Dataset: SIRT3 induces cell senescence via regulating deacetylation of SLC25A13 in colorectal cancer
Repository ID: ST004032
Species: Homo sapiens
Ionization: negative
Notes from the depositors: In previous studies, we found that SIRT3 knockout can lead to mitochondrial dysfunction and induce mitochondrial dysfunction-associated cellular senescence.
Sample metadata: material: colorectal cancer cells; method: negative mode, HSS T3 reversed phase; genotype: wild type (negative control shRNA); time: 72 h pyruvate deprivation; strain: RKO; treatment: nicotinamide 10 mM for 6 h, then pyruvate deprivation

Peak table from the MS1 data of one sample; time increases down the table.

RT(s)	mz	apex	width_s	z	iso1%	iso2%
753	463.2815	2.9e5	7	-	-	-
753	732.5151	2.9e5	7	-	-	-
753	97.9294	2.8e5	10	-	-	-
753	301.0704	2.7e5	9	-	-	-
753	257.2110	2.4e5	7	-	-	-
753	468.1803	2.4e5	4	-	-	-
753	507.2878	2.2e5	10	-	-	-
753	298.2456	2.1e5	8	-	-	-
753	788.5185	1.7e5	6	-	-	-
753	730.5361	1.6e5	21	-	-	-
753	426.1698	1.6e5	5	-	-	-
754	145.0499	2.0e6	22	1	11	-
754	165.0175	1.1e6	9	-	-	-
754	326.2322	7.1e5	6	-	-	-
754	464.3125	4.0e5	9	1	28	-
754	102.9301	3.5e5	10	-	-	-
754	346.2849	3.2e5	8	-	-	-
754	383.1783	2.9e5	7	-	-	-
754	115.8794	2.1e5	12	-	-	-
754	212.0924	1.9e5	8	-	-	-
754	597.4829	1.5e5	4	-	-	-
754	232.0825	1.5e5	7	-	-	-
754	582.2815	1.5e5	18	-	-	-
755	142.9271	2.0e6	9	-	-	-
755	299.2578	1.4e6	5	-	-	-
755	388.1539	1.3e6	5	-	-	-
755	115.9153	4.9e5	11	-	-	-
755	133.0123	3.9e5	17	-	-	-
755	115.9601	2.3e5	7	-	-	-
756	323.1699	9.3e5	4	-	-	-
756	165.0398	1.5e5	17	-	-	-
757	384.2742	4.4e5	7	-	-	-
757	540.3285	2.3e5	29	-	-	-
758	269.2110	1.4e6	8	1	15	-
758	183.9326	1.3e6	6	-	-	-
758	196.0235	3.0e5	5	-	-	-
758	154.0128	1.6e5	52	-	-	-
758	91.0281	1.6e5	4	-	-	-
759	107.0425	1.5e6	33	-	-	-
759	409.3054	4.6e5	4	-	-	-
759	107.0362	3.6e5	11	-	-	-
759	106.0428	1.9e5	33	-	-	-
760	85.0025	2.0e6	34	-	-	-
760	128.9577	6.1e5	87	-	-	-
761	300.2611	2.9e5	5	-	-	-
763	131.0346	1.4e6	20	-	-	-
763	90.0079	6.2e5	7	-	-	-
763	205.9647	4.7e5	31	-	-	-
763	194.9721	3.4e5	34	-	-	-
763	410.2894	2.2e5	4	-	-	-
763	141.0187	1.7e5	11	-	-	-
763	196.9703	1.5e5	33	-	-	-
764	203.9380	1.6e5	31	-	-	-
764	750.5218	1.6e5	17	-	-	-
766	134.0453	1.8e6	15	-	-	-
767	85.0025	1.3e6	17	-	-	-
767	295.2265	4.0e5	7	-	-	-
768	257.2109	7.3e5	4	-	-	-
768	342.2632	3.0e5	5	-	-	-
769	401.1408	1.1e6	5	1	28	-
769	381.1938	4.2e5	4	-	-	-
769	427.1988	3.6e5	4	-	-	-
770	301.2159	2.0e6	5	1	21	-
771	131.0345	1.6e6	9	-	-	-
771	141.0179	1.6e5	39	-	-	-
771	158.0342	1.6e5	7	-	-	-
772	762.5262	1.7e5	15	1	55	-
773	271.2267	1.1e6	5	1	22	-
774	255.1953	4.2e5	5	-	-	-
776	517.1846	6.1e5	3	1	36	-
776	377.1411	3.7e5	4	-	-	-
776	283.2266	2.8e5	5	-	-	-
776	115.9231	1.8e5	26	-	-	-
777	356.2791	2.5e5	4	-	-	-
777	119.0232	1.9e5	50	-	-	-
779	134.0453	1.9e6	9	-	-	-
779	277.2160	2.7e5	6	-	-	-
780	523.3466	9.8e5	5	-	-	-
781	132.9215	1.9e6	5	-	-	-
781	131.0345	1.3e6	9	-	-	-
781	297.2422	1.1e6	5	1	18	-
781	398.2319	2.5e5	4	-	-	-
782	499.1745	3.1e5	4	-	-	-
782	312.2532	1.5e5	4	-	-	-
786	134.0453	1.7e6	4	-	-	-
786	371.1515	4.8e5	5	-	-	-
787	157.0502	1.3e6	10	-	-	-
787	130.0392	1.2e6	36	1	8	15
787	120.0548	1.1e6	42	-	-	-
787	118.0391	1.0e6	51	-	-	-
787	134.0341	1.0e6	90	-	-	-
787	172.0611	1.0e6	25	-	-	-
787	191.0558	1.0e6	40	-	-	-
787	186.0768	9.8e5	25	-	-	-
787	132.0548	9.3e5	25	-	-	-
787	92.0235	8.7e5	25	-	-	-
787	133.0501	8.5e5	42	-	-	-
787	90.0079	8.2e5	7	-	-	-
787	116.0235	7.0e5	8	-	-	-
787	147.0658	6.9e5	24	-	-	-
